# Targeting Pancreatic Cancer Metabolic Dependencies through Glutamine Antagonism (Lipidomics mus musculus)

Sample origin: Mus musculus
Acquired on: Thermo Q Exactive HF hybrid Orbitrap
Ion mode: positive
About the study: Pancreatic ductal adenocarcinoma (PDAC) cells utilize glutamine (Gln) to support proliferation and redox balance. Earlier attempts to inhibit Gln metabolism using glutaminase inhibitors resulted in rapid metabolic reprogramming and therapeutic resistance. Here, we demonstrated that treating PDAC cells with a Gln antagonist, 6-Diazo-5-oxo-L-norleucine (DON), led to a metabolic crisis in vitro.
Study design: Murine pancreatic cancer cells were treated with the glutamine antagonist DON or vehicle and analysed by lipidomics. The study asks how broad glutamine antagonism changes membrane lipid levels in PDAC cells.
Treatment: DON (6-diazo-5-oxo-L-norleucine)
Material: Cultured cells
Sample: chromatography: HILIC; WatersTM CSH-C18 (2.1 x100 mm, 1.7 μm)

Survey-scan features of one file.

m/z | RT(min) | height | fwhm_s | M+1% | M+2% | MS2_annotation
778.727 | 17.92 | 2.6e5 | 11 | 54 | 15 |
924.800 | 17.98 | 3.1e5 | 6 | 70 | - |
880.774 | 18.00 | 5.2e5 | 5 | 67 | - |
921.800 | 18.00 | 3.5e5 | 6 | 65 | - |
714.618 | 18.00 | 2.5e5 | 5 | 56 | - |
854.758 | 18.00 | 2.5e5 | 5 | 62 | - |
829.797 | 18.04 | 1.0e7 | 6 | 56 | 16 |
870.824 | 18.04 | 4.4e6 | 6 | 58 | 18 |
899.875 | 18.04 | 1.2e6 | 6 | 59 | - |
834.753 | 18.04 | 9.6e5 | 6 | 54 | 18 |
913.891 | 18.04 | 9.5e5 | 6 | 60 | - |
828.791 | 18.04 | 6.3e5 | 6 | - | - |
848.769 | 18.08 | 6.8e6 | 6 | 59 | 20 | TG 50:2, C53H98O6 [M+NH4]+
874.784 | 18.08 | 5.3e6 | 8 | 65 | 19 |
822.754 | 18.08 | 3.5e6 | 6 | 55 | 16 | TG 48:1, C51H96O6 [M+NH4]+
889.795 | 18.08 | 2.8e6 | 6 | 62 | 18 |
915.811 | 18.08 | 2.4e6 | 8 | 62 | 20 |
863.780 | 18.08 | 1.5e6 | 6 | 59 | 17 |
796.738 | 18.08 | 8.3e5 | 6 | 52 | 18 |
918.846 | 18.08 | 6.5e5 | 6 | 71 | 20 |
932.862 | 18.08 | 6.0e5 | 6 | 70 | 23 |
853.724 | 18.08 | 6.0e5 | 6 | 60 | 21 |
879.739 | 18.08 | 5.2e5 | 8 | 62 | 18 |
944.862 | 18.08 | 4.7e5 | 8 | 65 | 24 |
958.878 | 18.08 | 4.1e5 | 6 | 67 | 23 |
837.764 | 18.08 | 3.5e5 | 6 | 54 | - |
892.831 | 18.08 | 3.4e5 | 6 | 60 | 25 |
827.709 | 18.08 | 3.1e5 | 6 | 47 | - |
906.847 | 18.08 | 2.9e5 | 6 | 66 | - |
900.800 | 18.11 | 1.4e6 | 8 | 62 | 21 |
941.826 | 18.11 | 6.4e5 | 8 | 59 | 20 |
882.789 | 18.13 | 4.6e5 | 9 | 63 | - |
856.774 | 18.13 | 3.9e5 | 7 | 66 | - |
923.816 | 18.13 | 2.7e5 | 8 | 69 | - |
897.801 | 18.13 | 2.3e5 | 7 | 65 | - |
896.826 | 18.15 | 5.9e5 | 5 | 59 | - |
369.351 | 18.19 | 2.7e5 | 6 | 32 | - |
862.785 | 18.21 | 8.2e5 | 6 | - | - |
821.770 | 18.21 | 5.9e5 | 6 | 56 | 15 |
888.800 | 18.21 | 5.2e5 | 8 | - | - |
